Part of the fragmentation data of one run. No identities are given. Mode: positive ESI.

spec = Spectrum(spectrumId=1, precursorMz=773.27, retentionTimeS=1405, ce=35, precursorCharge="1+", ions={442.23: 41, 491.07: 31, 531.81: 100, 556.24: 21, 575.59: 16, 596.92: 31, 691.43: 27, 694.87: 25, 708.83: 70, 742.01: 25})

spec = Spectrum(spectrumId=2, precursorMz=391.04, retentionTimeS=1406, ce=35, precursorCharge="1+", ions={130.10: 100, 149.16: 22, 162.11: 46, 167.03: 5, 245.27: 10, 278.87: 7, 310.70: 77, 373.07: 5, 374.12: 30})

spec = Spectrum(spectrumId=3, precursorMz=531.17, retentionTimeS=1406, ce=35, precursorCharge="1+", ions={175.09: 15, 207.16: 88, 351.05: 35, 369.10: 100})

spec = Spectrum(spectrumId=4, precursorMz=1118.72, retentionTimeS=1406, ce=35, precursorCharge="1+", ions={809.41: 42, 962.53: 19, 1056.57: 45, 1100.33: 100})

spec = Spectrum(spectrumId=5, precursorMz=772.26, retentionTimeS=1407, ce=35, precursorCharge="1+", ions={351.00: 40, 369.07: 48, 456.49: 19, 480.41: 21, 530.86: 100, 622.26: 28, 640.20: 21, 676.38: 34, 696.63: 35, 754.39: 62})

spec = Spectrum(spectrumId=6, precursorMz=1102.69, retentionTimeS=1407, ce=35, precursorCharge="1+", ions={485.28: 20, 486.18: 13, 647.26: 29, 648.40: 12, 665.27: 100, 666.37: 30, 1043.34: 16, 1044.49: 11, 1083.58: 17, 1084.55: 21})

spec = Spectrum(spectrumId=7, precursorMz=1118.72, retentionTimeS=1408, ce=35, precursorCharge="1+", ions={647.33: 59, 723.90: 61, 735.61: 56, 794.45: 23, 822.24: 100, 919.30: 73, 938.52: 75, 956.35: 34, 1029.82: 51, 1100.39: 27})

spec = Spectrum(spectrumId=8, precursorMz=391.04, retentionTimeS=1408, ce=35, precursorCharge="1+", ions={130.20: 100, 149.13: 40, 162.14: 39, 167.06: 8, 245.15: 9, 279.13: 6, 308.10: 6, 309.07: 5, 310.87: 70, 374.18: 13})

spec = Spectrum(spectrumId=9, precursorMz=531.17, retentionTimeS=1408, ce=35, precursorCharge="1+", ions={175.12: 14, 207.07: 100, 351.11: 22, 369.01: 97})

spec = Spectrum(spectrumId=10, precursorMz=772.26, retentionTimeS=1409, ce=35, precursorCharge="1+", ions={351.16: 24, 369.17: 51, 480.44: 23, 530.82: 100, 542.22: 17, 560.42: 17, 660.66: 18, 710.52: 30, 726.45: 23, 754.21: 28})

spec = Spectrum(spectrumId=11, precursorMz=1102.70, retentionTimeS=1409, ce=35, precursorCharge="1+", ions={485.29: 24, 486.24: 14, 607.23: 13, 647.29: 30, 648.36: 14, 665.27: 100, 666.36: 41, 1043.49: 14, 1083.60: 22, 1084.68: 26})

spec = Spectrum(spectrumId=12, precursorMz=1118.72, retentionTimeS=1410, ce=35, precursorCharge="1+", ions={655.35: 54, 668.73: 88, 695.51: 57, 776.56: 48, 920.76: 74, 940.17: 100, 984.59: 41, 1006.97: 61, 1082.32: 39, 1104.06: 79})

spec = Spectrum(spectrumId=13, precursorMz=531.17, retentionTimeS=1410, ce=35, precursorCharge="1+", ions={175.02: 19, 207.17: 98, 351.12: 32, 369.03: 100})

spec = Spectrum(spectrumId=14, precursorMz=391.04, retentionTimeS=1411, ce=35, ions={130.17: 100, 149.14: 93, 162.06: 40, 167.09: 15, 279.07: 38, 309.14: 8, 310.39: 28, 311.06: 51, 373.29: 20, 374.29: 8})

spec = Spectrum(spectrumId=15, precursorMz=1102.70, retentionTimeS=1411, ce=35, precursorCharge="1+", ions={485.31: 21, 486.30: 23, 647.38: 28, 648.41: 26, 665.25: 100, 666.29: 81, 892.46: 13, 1044.58: 19, 1083.75: 22, 1084.72: 36})

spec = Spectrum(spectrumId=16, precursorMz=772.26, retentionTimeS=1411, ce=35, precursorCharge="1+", ions={369.05: 73, 530.95: 100, 606.23: 5, 609.34: 6, 609.96: 6, 728.44: 6, 753.18: 7, 753.88: 6})

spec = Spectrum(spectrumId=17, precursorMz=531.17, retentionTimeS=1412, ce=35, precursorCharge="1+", ions={175.13: 13, 207.18: 95, 350.98: 29, 369.01: 100})

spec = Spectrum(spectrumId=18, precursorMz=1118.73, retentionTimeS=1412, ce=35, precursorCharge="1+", ions={635.27: 11, 794.17: 39, 910.15: 26, 944.35: 21, 956.16: 90, 1086.64: 61, 1101.53: 100})

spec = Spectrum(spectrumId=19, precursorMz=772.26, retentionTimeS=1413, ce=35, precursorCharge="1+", ions={351.03: 19, 369.05: 49, 530.43: 7, 531.07: 100, 609.11: 5, 753.41: 4})

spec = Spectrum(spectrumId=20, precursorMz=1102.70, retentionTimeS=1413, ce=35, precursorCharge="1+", ions={485.32: 23, 486.41: 27, 647.28: 36, 648.28: 31, 665.24: 98, 666.34: 100, 892.57: 12, 1044.55: 29, 1083.82: 14, 1084.69: 54})

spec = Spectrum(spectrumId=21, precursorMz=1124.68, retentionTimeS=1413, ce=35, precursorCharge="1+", ions={994.62: 7, 995.62: 7, 1038.72: 4, 1065.66: 100, 1066.64: 100, 1105.63: 22, 1106.61: 24})

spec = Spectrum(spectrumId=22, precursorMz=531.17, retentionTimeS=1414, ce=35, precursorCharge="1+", ions={175.11: 14, 207.07: 100, 351.06: 32, 368.54: 12, 369.15: 87})

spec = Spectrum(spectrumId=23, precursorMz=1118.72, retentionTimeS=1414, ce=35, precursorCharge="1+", ions={501.08: 7, 606.84: 12, 876.63: 15, 938.32: 47, 956.41: 13, 1028.81: 20, 1032.20: 100, 1104.35: 46})

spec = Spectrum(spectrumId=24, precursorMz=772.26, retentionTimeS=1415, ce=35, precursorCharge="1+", ions={350.93: 11, 369.11: 47, 530.97: 100, 547.68: 4, 753.31: 5})

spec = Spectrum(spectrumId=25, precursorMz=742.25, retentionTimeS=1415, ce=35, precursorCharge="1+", ions={450.09: 26, 500.89: 100, 531.34: 26, 577.26: 44, 579.16: 74, 580.32: 38, 611.20: 29, 632.99: 31, 692.77: 28, 698.59: 29})

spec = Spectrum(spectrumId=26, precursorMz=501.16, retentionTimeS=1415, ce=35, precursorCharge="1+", ions={145.09: 6, 177.10: 100, 321.04: 30, 339.00: 93})

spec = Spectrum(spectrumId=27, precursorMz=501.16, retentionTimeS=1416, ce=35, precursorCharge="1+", ions={145.03: 5, 177.07: 100, 321.04: 30, 339.03: 100})

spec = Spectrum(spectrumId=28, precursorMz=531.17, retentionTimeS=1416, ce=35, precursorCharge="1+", ions={175.14: 18, 207.16: 82, 351.16: 36, 369.00: 100})

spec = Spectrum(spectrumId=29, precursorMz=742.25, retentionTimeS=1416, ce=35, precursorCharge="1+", ions={339.21: 30, 500.93: 100, 578.67: 41, 579.44: 55, 611.27: 29, 613.20: 32, 625.32: 37, 628.84: 28, 674.38: 30, 723.13: 25})

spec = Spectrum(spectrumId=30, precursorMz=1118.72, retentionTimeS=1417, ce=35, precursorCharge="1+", ions={408.82: 15, 809.59: 25, 851.21: 53, 920.12: 26, 956.48: 100, 1044.23: 35})

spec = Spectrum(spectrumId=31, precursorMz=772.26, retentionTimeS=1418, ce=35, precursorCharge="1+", ions={351.00: 15, 369.08: 41, 530.89: 100, 610.33: 4, 647.99: 4, 678.44: 7, 753.38: 7, 754.56: 6})

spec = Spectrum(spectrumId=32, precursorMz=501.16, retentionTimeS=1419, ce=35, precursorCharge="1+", ions={145.12: 5, 177.14: 100, 321.05: 30, 339.06: 95})

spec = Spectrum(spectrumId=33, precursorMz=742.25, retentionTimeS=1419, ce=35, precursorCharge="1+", ions={339.13: 27, 500.89: 100, 530.97: 10, 579.38: 33, 580.39: 54, 625.45: 21, 693.37: 21, 697.92: 9, 708.60: 15, 724.07: 23})

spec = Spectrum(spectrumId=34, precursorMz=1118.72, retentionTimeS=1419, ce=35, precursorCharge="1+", ions={340.29: 10, 582.03: 44, 726.42: 52, 758.39: 28, 827.52: 45, 956.81: 29, 971.41: 60, 977.12: 100, 1028.40: 57, 1100.69: 74})

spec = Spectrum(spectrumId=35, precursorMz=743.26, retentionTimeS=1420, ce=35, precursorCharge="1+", ions={567.27: 23, 570.63: 24, 596.22: 36, 656.09: 50, 663.35: 51, 692.64: 26, 694.00: 100, 699.73: 52, 719.22: 36, 725.17: 29})

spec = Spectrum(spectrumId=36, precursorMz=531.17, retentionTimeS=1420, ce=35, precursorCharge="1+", ions={175.05: 17, 207.10: 96, 351.00: 38, 369.05: 100})

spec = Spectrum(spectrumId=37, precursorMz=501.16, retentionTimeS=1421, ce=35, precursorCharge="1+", ions={145.09: 6, 177.07: 100, 321.05: 27, 339.03: 92})

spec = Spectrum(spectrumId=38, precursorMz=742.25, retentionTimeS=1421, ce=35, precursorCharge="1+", ions={339.11: 24, 500.56: 29, 501.21: 100, 579.19: 36, 580.72: 23, 606.48: 16, 612.45: 21, 665.83: 26, 666.45: 16, 725.49: 18})

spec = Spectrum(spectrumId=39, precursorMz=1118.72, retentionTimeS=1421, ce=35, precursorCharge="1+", ions={794.88: 33, 937.95: 48, 956.40: 46, 978.15: 21, 991.10: 31, 1081.90: 40, 1086.41: 100, 1096.13: 33})

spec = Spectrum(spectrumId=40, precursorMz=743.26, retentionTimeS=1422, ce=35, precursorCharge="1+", ions={607.42: 100, 608.55: 38, 646.67: 41, 647.30: 45, 655.61: 57, 656.28: 95, 680.06: 53, 693.55: 70, 707.32: 42, 715.92: 87})

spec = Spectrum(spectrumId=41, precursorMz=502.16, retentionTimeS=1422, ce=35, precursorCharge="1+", ions={145.02: 5, 177.07: 100, 178.17: 64, 321.16: 10, 322.15: 35, 339.02: 51, 340.14: 95})

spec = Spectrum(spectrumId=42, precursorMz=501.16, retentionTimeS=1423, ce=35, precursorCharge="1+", ions={145.11: 5, 177.09: 100, 321.05: 28, 339.05: 90})

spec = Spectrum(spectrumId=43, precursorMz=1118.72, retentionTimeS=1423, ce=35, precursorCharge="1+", ions={600.23: 26, 658.46: 52, 790.55: 34, 886.10: 100, 938.20: 52, 956.11: 23, 1064.73: 72})

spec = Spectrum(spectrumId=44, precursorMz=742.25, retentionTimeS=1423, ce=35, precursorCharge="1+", ions={450.50: 43, 501.22: 84, 580.31: 97, 633.01: 100, 646.43: 48, 655.78: 74, 717.97: 51, 720.56: 49, 723.18: 85, 724.40: 44})

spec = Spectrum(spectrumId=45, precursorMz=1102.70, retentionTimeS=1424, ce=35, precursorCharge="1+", ions={485.42: 30, 486.28: 16, 647.38: 38, 648.32: 17, 665.30: 100, 666.33: 72, 892.44: 16, 1044.44: 19, 1083.80: 26, 1084.59: 39})

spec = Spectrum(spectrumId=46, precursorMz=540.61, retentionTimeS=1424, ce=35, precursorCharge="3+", ions={330.91: 35, 378.11: 47, 398.80: 23, 407.22: 23, 445.30: 37, 497.50: 40, 522.77: 42, 531.26: 24, 627.61: 20, 736.49: 100})

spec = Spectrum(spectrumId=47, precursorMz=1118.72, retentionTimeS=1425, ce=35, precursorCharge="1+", ions={518.07: 22, 751.00: 18, 894.59: 66, 956.60: 83, 989.74: 49, 1086.31: 20, 1100.27: 81, 1103.54: 100})

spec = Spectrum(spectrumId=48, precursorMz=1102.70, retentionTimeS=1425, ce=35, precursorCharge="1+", ions={485.31: 21, 486.32: 21, 607.20: 13, 647.26: 26, 648.36: 22, 665.27: 100, 666.31: 78, 1044.42: 20, 1084.11: 17, 1084.78: 41})

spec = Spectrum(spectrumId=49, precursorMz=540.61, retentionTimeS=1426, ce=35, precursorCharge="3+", ions={384.01: 51, 402.57: 47, 429.32: 52, 448.14: 67, 451.79: 41, 492.58: 67, 521.97: 100, 522.66: 83, 728.79: 46, 736.56: 62})

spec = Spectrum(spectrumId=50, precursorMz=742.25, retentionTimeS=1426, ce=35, ions={339.06: 47, 606.39: 61, 629.61: 63, 643.87: 29, 677.30: 60, 678.36: 50, 684.78: 100, 703.26: 51, 716.26: 39, 724.92: 36})

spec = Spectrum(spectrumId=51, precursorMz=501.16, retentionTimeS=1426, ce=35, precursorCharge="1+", ions={177.13: 100, 321.11: 20, 339.08: 95})

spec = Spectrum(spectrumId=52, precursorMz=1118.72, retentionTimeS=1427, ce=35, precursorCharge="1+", ions={428.29: 97, 826.51: 87, 904.87: 67, 956.41: 43, 1052.97: 100, 1083.46: 89})

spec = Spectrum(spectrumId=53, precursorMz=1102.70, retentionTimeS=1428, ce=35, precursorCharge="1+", ions={485.26: 27, 486.23: 19, 647.27: 29, 648.35: 17, 665.24: 100, 666.37: 58, 1043.58: 16, 1044.55: 14, 1083.63: 18, 1084.67: 33})

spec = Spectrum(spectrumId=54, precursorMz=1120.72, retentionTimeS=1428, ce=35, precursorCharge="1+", ions={778.04: 53, 788.28: 15, 853.49: 22, 858.05: 29, 878.80: 15, 989.97: 100, 1007.71: 32, 1048.10: 32, 1093.13: 31, 1093.89: 48})

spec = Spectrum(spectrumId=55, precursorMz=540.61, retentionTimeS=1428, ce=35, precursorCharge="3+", ions={309.86: 18, 322.86: 18, 365.36: 22, 420.35: 17, 478.02: 21, 479.28: 22, 484.00: 22, 626.60: 27, 680.24: 22, 736.39: 100})

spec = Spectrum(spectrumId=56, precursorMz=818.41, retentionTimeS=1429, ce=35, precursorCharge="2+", ions={666.09: 16, 680.00: 57, 722.62: 17, 736.51: 73, 777.87: 53, 786.62: 100, 801.34: 19, 1164.53: 39, 1165.64: 18, 1221.59: 20})

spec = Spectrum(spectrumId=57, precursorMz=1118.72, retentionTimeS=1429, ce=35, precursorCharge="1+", ions={323.22: 19, 646.73: 16, 681.04: 24, 758.58: 16, 876.86: 24, 894.62: 27, 956.21: 100, 1009.12: 29, 1082.59: 13, 1089.02: 40})

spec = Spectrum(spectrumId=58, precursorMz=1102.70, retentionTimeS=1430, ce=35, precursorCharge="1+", ions={485.28: 25, 486.20: 15, 647.28: 23, 648.34: 18, 665.30: 100, 666.32: 53, 892.45: 13, 1043.47: 17, 1083.59: 20, 1084.55: 35})

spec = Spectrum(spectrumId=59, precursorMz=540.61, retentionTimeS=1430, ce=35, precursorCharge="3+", ions={294.32: 29, 327.29: 34, 341.20: 31, 472.12: 80, 489.84: 100, 496.85: 85, 505.06: 38, 509.36: 29, 521.90: 69, 523.35: 44})

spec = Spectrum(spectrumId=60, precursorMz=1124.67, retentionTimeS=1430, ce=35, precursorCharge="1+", ions={994.64: 8, 995.65: 9, 1038.68: 4, 1065.73: 100, 1066.66: 100, 1105.70: 24, 1106.65: 28})

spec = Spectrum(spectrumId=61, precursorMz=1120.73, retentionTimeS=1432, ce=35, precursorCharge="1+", ions={560.46: 40, 830.47: 82, 863.03: 46, 877.80: 40, 879.53: 66, 890.17: 71, 948.59: 36, 989.86: 60, 1007.53: 100, 1010.55: 44})

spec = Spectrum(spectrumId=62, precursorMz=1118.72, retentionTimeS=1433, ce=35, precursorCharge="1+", ions={743.73: 50, 744.97: 100, 827.60: 34, 841.63: 49, 849.30: 12, 893.17: 42, 954.17: 50, 1030.40: 52, 1100.65: 11})

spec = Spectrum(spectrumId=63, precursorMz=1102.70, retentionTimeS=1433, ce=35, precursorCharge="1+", ions={485.30: 21, 486.32: 19, 647.33: 26, 648.32: 23, 665.27: 100, 666.31: 78, 1043.41: 12, 1044.38: 18, 1083.65: 14, 1084.62: 36})

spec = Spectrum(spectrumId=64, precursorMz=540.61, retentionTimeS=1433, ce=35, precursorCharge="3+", ions={419.23: 27, 472.04: 38, 497.61: 22, 502.56: 23, 522.44: 69, 526.14: 30, 608.48: 31, 681.34: 31, 728.37: 37, 744.66: 100})

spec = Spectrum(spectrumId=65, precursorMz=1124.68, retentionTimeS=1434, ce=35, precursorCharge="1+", ions={994.72: 7, 995.61: 7, 1065.67: 69, 1066.67: 100, 1096.72: 4, 1105.65: 16, 1106.62: 26})

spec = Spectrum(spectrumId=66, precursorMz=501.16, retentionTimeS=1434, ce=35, ions={145.12: 5, 177.12: 100, 320.99: 29, 339.00: 94})

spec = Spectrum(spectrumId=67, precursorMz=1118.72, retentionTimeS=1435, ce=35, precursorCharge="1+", ions={776.21: 43, 794.03: 81, 827.55: 35, 843.05: 100, 890.40: 18, 955.85: 88, 989.98: 28, 1068.33: 46, 1074.59: 31, 1084.44: 98})

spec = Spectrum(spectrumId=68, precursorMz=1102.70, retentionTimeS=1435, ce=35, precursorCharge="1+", ions={485.33: 31, 486.23: 28, 647.29: 28, 648.42: 45, 665.23: 100, 666.34: 97, 892.43: 15, 1044.48: 28, 1083.58: 16, 1084.58: 51})

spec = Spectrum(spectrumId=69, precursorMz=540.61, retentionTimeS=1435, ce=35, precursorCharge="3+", ions={309.97: 33, 341.58: 20, 419.97: 24, 494.24: 59, 495.89: 30, 505.39: 25, 513.20: 30, 522.11: 30, 563.67: 29, 736.53: 100})

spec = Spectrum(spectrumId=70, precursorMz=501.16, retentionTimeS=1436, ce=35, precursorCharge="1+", ions={145.15: 6, 177.03: 100, 321.04: 23, 339.05: 97, 483.03: 4})

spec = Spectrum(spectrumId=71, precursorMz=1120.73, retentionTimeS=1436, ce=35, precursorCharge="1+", ions={777.99: 13, 789.89: 17, 857.94: 21, 890.04: 20, 990.14: 100, 1007.80: 29, 1079.68: 16, 1088.60: 18, 1093.76: 14, 1102.62: 20})

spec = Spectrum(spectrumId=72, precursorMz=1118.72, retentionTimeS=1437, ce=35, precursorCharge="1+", ions={515.30: 13, 776.31: 23, 827.11: 58, 924.55: 20, 926.25: 68, 956.12: 100, 985.39: 36, 989.33: 22, 1006.15: 13, 1091.58: 26})

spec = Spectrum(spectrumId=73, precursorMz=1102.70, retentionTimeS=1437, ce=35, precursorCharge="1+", ions={485.31: 24, 486.29: 22, 647.27: 37, 648.34: 30, 665.25: 100, 666.33: 79, 892.43: 13, 1044.58: 20, 1083.64: 24, 1084.57: 52})

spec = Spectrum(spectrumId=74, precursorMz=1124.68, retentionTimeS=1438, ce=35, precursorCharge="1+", ions={994.59: 8, 995.68: 8, 1065.70: 89, 1066.64: 100, 1096.73: 5, 1105.71: 20, 1106.66: 25})

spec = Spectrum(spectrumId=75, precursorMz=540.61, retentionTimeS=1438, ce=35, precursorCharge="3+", ions={406.81: 15, 411.89: 40, 412.98: 24, 439.71: 19, 444.94: 20, 459.28: 24, 478.46: 15, 512.77: 31, 521.63: 100, 579.56: 18})

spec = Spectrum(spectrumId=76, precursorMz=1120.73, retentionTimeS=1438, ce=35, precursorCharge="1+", ions={440.89: 34, 803.93: 34, 835.58: 36, 890.11: 37, 930.90: 33, 939.91: 100, 989.85: 73, 1093.46: 32, 1094.06: 41, 1101.83: 37})

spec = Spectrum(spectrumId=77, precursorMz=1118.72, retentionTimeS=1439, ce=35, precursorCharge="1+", ions={624.40: 31, 637.71: 51, 664.82: 43, 668.43: 54, 723.54: 36, 877.56: 54, 894.54: 21, 995.96: 100, 1082.21: 93, 1100.35: 84})

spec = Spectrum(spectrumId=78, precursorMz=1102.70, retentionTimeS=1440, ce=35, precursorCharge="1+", ions={485.29: 22, 486.32: 21, 647.19: 28, 648.26: 31, 665.20: 83, 666.24: 100, 892.32: 19, 1044.44: 21, 1083.73: 14, 1084.65: 51})

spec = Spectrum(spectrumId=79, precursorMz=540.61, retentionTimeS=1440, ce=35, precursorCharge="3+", ions={319.96: 41, 326.97: 29, 459.65: 24, 467.78: 74, 510.25: 53, 519.29: 55, 522.21: 100, 523.51: 52, 524.36: 85, 556.43: 34})

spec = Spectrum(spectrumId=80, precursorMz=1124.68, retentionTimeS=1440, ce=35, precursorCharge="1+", ions={994.63: 6, 995.63: 7, 1065.65: 89, 1066.66: 100, 1105.65: 22, 1106.65: 25})

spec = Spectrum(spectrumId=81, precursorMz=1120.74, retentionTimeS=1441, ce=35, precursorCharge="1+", ions={777.68: 28, 778.50: 35, 793.00: 27, 834.07: 32, 878.84: 39, 890.12: 36, 990.02: 100, 1070.49: 62, 1093.64: 85, 1097.42: 42})

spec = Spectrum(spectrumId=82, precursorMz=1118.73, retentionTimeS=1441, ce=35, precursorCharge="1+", ions={397.18: 100, 776.70: 32, 779.26: 31, 937.97: 33, 955.92: 62, 986.25: 74})

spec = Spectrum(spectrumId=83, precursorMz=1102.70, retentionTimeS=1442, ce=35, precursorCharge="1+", ions={485.26: 32, 486.25: 23, 607.41: 13, 647.29: 38, 648.41: 25, 665.23: 100, 666.27: 81, 1044.49: 32, 1083.57: 20, 1084.58: 59})

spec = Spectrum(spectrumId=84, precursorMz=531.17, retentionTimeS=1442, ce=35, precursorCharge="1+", ions={175.07: 14, 207.09: 100, 351.14: 34, 368.96: 98})

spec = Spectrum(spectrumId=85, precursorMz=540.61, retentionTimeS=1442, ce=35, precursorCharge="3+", ions={264.36: 10, 333.73: 16, 378.83: 21, 416.43: 21, 442.52: 15, 458.93: 12, 467.10: 20, 522.82: 100, 736.65: 24, 808.13: 17})

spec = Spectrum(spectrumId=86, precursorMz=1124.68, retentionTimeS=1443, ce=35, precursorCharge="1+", ions={994.58: 8, 995.60: 6, 1065.66: 100, 1066.65: 92, 1095.67: 5, 1105.66: 21, 1106.65: 24})

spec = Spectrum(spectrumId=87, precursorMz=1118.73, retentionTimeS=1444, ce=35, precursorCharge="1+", ions={566.46: 12, 593.64: 26, 698.50: 9, 776.46: 40, 891.80: 45, 894.38: 6, 1020.83: 12, 1082.40: 4, 1100.23: 100})

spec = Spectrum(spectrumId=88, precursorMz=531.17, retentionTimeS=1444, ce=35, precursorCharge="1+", ions={175.06: 9, 207.13: 91, 351.04: 29, 368.97: 100})

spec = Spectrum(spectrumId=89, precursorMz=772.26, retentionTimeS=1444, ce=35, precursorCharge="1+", ions={351.06: 12, 369.06: 46, 530.98: 100})

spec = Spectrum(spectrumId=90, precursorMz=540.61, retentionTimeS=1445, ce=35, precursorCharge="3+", ions={184.22: 48, 350.25: 91, 423.29: 35, 450.29: 42, 476.85: 56, 482.86: 47, 494.61: 96, 513.26: 100, 522.43: 95, 672.13: 65})

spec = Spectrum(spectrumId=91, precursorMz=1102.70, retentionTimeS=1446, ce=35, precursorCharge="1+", ions={485.25: 20, 486.26: 23, 647.30: 22, 648.37: 20, 665.25: 100, 666.33: 65, 892.48: 13, 1044.44: 19, 1083.54: 17, 1084.64: 39})

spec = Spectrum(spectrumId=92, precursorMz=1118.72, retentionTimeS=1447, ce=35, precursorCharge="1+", ions={438.23: 43, 737.26: 71, 815.52: 25, 850.86: 48, 852.55: 100, 868.37: 41, 871.22: 38, 944.46: 29, 1028.32: 26, 1118.51: 63})

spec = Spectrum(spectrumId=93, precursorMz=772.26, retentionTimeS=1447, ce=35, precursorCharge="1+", ions={351.03: 10, 369.00: 39, 530.91: 100})

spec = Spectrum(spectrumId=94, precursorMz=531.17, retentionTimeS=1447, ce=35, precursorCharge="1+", ions={175.09: 15, 207.09: 89, 351.04: 29, 369.02: 100})

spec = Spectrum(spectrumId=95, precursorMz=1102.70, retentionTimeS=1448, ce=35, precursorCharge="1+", ions={485.24: 23, 486.22: 14, 647.29: 29, 648.27: 19, 665.25: 100, 666.28: 45, 1043.52: 15, 1044.42: 14, 1083.54: 15, 1084.68: 30})

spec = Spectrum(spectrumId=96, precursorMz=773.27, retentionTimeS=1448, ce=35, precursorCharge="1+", ions={351.03: 12, 352.15: 6, 369.00: 30, 370.11: 43, 530.89: 61, 531.91: 100, 705.34: 4, 738.07: 6})

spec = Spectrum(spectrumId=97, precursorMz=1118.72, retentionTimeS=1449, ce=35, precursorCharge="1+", ions={438.19: 40, 470.43: 57, 616.39: 23, 792.64: 52, 807.48: 31, 810.72: 84, 922.31: 100, 956.58: 21, 1023.69: 78, 1086.42: 38})

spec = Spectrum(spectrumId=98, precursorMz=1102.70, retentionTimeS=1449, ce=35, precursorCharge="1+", ions={485.26: 17, 486.23: 16, 647.26: 26, 648.37: 19, 665.27: 100, 666.33: 57, 892.39: 14, 1043.42: 14, 1083.72: 19, 1084.75: 28})

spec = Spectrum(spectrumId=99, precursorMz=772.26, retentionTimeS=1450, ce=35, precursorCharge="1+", ions={351.15: 15, 369.01: 46, 530.96: 100})

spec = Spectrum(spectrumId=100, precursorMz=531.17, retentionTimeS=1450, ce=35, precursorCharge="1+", ions={175.13: 11, 207.17: 100, 350.58: 8, 351.27: 16, 369.00: 95, 513.73: 5})

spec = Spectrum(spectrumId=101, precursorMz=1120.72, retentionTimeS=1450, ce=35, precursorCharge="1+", ions={777.86: 47, 858.03: 43, 958.05: 35, 973.05: 55, 989.85: 100, 1048.80: 64, 1076.72: 33, 1077.97: 54, 1093.62: 35, 1102.30: 36})

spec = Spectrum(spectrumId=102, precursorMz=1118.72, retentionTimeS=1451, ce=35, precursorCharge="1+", ions={510.48: 19, 618.65: 51, 668.68: 83, 777.36: 63, 866.50: 63, 895.74: 100, 956.35: 31, 962.98: 75, 1011.64: 46, 1096.39: 55})

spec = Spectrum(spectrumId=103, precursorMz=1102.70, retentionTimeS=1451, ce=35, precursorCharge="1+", ions={485.30: 25, 486.29: 23, 647.26: 35, 648.28: 25, 665.31: 100, 666.40: 87, 892.39: 14, 1044.51: 23, 1083.58: 16, 1084.56: 45})

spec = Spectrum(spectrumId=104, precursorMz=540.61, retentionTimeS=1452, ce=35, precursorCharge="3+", ions={282.37: 100, 334.60: 69, 346.83: 40, 439.51: 48, 496.19: 44, 497.77: 36, 522.41: 55, 523.07: 43, 524.77: 79, 736.26: 60})

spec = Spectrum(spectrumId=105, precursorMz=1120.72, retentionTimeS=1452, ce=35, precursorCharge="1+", ions={690.63: 17, 723.68: 17, 858.29: 19, 877.92: 33, 879.49: 28, 895.16: 16, 896.31: 29, 970.26: 27, 990.01: 100, 1093.80: 42})

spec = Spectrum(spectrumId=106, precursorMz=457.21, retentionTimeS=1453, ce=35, ions={133.17: 9, 191.23: 35, 209.18: 14, 403.00: 5, 420.96: 23, 438.94: 100})

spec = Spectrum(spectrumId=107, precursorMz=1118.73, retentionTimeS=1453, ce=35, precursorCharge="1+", ions={393.98: 40, 499.53: 27, 527.15: 65, 550.40: 35, 759.16: 80, 817.26: 51, 831.56: 42, 893.31: 56, 907.27: 77, 961.16: 100})

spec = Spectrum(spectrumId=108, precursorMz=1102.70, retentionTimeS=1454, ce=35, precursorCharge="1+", ions={485.26: 22, 486.26: 19, 607.24: 14, 647.25: 31, 648.31: 18, 665.24: 100, 666.29: 67, 1044.52: 18, 1083.61: 17, 1084.57: 46})

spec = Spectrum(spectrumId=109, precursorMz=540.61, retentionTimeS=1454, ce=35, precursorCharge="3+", ions={335.32: 54, 368.81: 55, 397.55: 71, 497.03: 100, 524.29: 57, 589.63: 51, 665.83: 58, 736.43: 53, 745.91: 57, 869.53: 56})

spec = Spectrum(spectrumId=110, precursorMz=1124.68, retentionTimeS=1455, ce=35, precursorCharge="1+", ions={994.62: 7, 995.60: 7, 1038.72: 4, 1065.70: 89, 1066.66: 100, 1105.74: 18, 1106.67: 25})

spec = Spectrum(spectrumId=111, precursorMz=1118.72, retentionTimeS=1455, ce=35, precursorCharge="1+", ions={613.86: 52, 655.37: 61, 827.21: 67, 920.15: 100, 938.36: 52, 967.48: 32, 1040.02: 66})

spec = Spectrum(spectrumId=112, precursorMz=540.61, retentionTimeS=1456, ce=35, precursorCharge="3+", ions={181.32: 29, 332.00: 30, 424.09: 42, 476.40: 48, 480.23: 100, 496.29: 30, 496.90: 80, 578.68: 32, 736.67: 84, 808.31: 45})

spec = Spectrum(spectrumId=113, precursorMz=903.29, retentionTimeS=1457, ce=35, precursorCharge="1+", ions={355.19: 48, 369.22: 100, 517.00: 37, 535.11: 36, 683.93: 19, 814.93: 54, 854.87: 74, 865.95: 21, 866.99: 27, 884.97: 69})

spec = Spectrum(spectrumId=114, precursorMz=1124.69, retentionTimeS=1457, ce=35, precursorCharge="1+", ions={994.56: 8, 995.59: 7, 1038.66: 5, 1065.66: 83, 1066.61: 100, 1105.68: 19, 1106.67: 23})

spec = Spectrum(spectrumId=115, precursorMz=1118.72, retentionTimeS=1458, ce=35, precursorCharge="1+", ions={396.84: 47, 642.78: 27, 793.31: 76, 860.76: 27, 906.50: 54, 910.31: 26, 952.58: 89, 956.28: 100, 1041.60: 24, 1100.28: 89})

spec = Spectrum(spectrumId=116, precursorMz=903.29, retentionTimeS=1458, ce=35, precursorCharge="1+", ions={305.40: 33, 355.42: 40, 369.13: 100, 535.19: 33, 801.76: 57, 855.07: 43, 866.65: 54, 867.28: 35, 885.05: 66, 890.46: 36})

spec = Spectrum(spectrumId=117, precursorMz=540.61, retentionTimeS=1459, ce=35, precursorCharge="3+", ions={327.21: 47, 335.52: 36, 378.14: 25, 467.55: 73, 505.82: 33, 558.91: 35, 581.24: 100, 727.66: 43, 736.24: 36, 917.17: 19})

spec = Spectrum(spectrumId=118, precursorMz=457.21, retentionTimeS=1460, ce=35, ions={133.16: 12, 191.19: 39, 209.11: 28, 350.12: 4, 392.04: 5, 421.06: 29, 436.58: 4, 438.92: 100, 442.01: 6})

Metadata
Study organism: Brassica oleracea var. capitata
Acquired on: LTQ-FT (Thermo Fisher Scientific)
Run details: organism: Brassica oleracea var. capitata; cultivar: YR Seisyun; treatment: 0t compost; tissue: leaf
Title: Effect of compost for cabbage metabolites
